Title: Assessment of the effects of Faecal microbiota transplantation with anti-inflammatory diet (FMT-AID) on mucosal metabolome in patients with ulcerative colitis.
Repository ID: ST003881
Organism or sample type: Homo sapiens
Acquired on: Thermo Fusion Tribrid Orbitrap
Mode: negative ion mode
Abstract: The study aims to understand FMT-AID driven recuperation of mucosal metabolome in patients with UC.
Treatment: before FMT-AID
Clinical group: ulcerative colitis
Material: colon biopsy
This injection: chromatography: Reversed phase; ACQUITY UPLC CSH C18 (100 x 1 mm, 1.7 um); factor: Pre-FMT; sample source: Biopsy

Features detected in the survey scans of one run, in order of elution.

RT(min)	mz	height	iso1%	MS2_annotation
11.45	466.2945	1.9e6	24	LPE 17:0, C22H46NO7P [M-H]-
11.45	390.3151	1.6e6	22
11.45	369.2052	9.6e5	23
11.45	401.1431	8.3e5	18
11.45	417.3340	7.5e5	23
11.45	419.3021	5.5e5	24
11.45	99.9257	5.0e5	-
11.45	327.1273	3.3e5	-
11.45	516.3466	3.0e5	27	C27H51NO6P-
11.45	409.2731	2.6e5	-
11.45	478.3308	2.6e5	28
11.48	115.9207	1.6e7	10
11.48	130.9440	7.7e6	1
11.48	131.9441	9.2e5	6
11.48	327.2545	9.0e5	19	C19H35O4-
11.48	128.9497	3.8e5	-
11.48	98.9391	3.2e5	-
11.51	112.9856	2.1e6	-	C2F3O2-
11.51	101.9336	7.5e5	-
11.51	508.3415	4.5e5	29	LPE 20:0, C25H52NO7P [M-H]-
11.51	789.2258	3.9e5	41
11.51	187.0070	3.3e5	7
11.51	377.2735	3.2e5	19
11.51	271.2282	3.1e5	16	C16H31O3-
11.51	129.9757	3.0e5	-
11.54	762.5749	1.5e6	42	C40H79NO9 [M+HCOO]-
11.54	172.9913	4.6e5	-
11.54	277.2176	3.9e5	16
11.54	548.4093	3.2e5	38	C29H59NO6P-
11.57	115.9207	1.6e7	-
11.57	116.9278	5.4e6	-
11.57	369.1743	5.6e5	15
11.57	438.2995	4.9e5	22
11.60	100.9335	4.7e6	-
11.63	462.2997	3.8e6	26	C23H45NO6P-
11.66	480.3102	6.8e5	24
11.69	407.1900	6.8e5	21
11.69	582.5113	3.3e5	37
11.72	307.2647	5.5e5	20
11.75	100.9335	2.7e6	-
11.80	112.9855	1.7e6	-	C2F3O2-
11.83	242.9438	4.1e5	4
11.86	174.9561	2.2e6	-
11.89	522.2847	2.5e5	26	LPS 18:1, C24H46NO9P [M-H]-
11.92	116.9281	3.8e6	-
11.92	524.3004	4.2e5	24	LPS 18:0, C24H48NO9P [M-H]-
11.95	747.5673	6.6e5	42
12.03	100.9336	2.0e6	-
12.06	115.9208	6.2e6	-
12.12	134.8945	7.1e5	-
12.15	144.9234	6.8e5	-
12.18	115.9208	5.0e6	1
12.21	116.9282	4.0e6	-
12.21	146.9658	9.4e5	-
12.24	112.9856	1.9e6	-	C2F3O2-
12.24	164.9272	3.2e5	-
12.33	116.9283	3.8e6	-
12.36	102.9567	3.5e5	-
12.50	91.0035	1.4e6	-
12.53	134.8653	6.0e5	-
12.53	132.8678	5.7e5	-
12.59	221.9469	8.7e5	4
12.59	255.8225	8.2e5	-
12.62	205.8398	9.0e5	-
12.62	207.8368	8.5e5	-
12.68	91.0035	1.5e6	-
12.79	255.8225	9.9e5	-
12.91	255.8225	1.1e6	-
12.91	219.8456	4.2e5	-
12.91	259.8165	3.4e5	-
12.91	221.8426	2.6e5	-
12.94	207.8368	1.2e6	1
12.94	160.8420	3.8e5	-
13.00	215.8686	5.6e5	-
13.02	205.8398	1.3e6	1
13.02	197.8080	1.2e6	2
13.02	257.8195	1.0e6	-
13.02	195.8110	9.8e5	-
13.02	162.8390	3.5e5	-
13.02	265.8512	3.3e5	-
13.08	217.8656	3.4e5	-
13.11	199.8050	5.4e5	-
13.28	91.0035	1.6e6	-
13.43	112.9855	1.1e6	-	C2F3O2-
13.81	91.0035	1.7e6	-
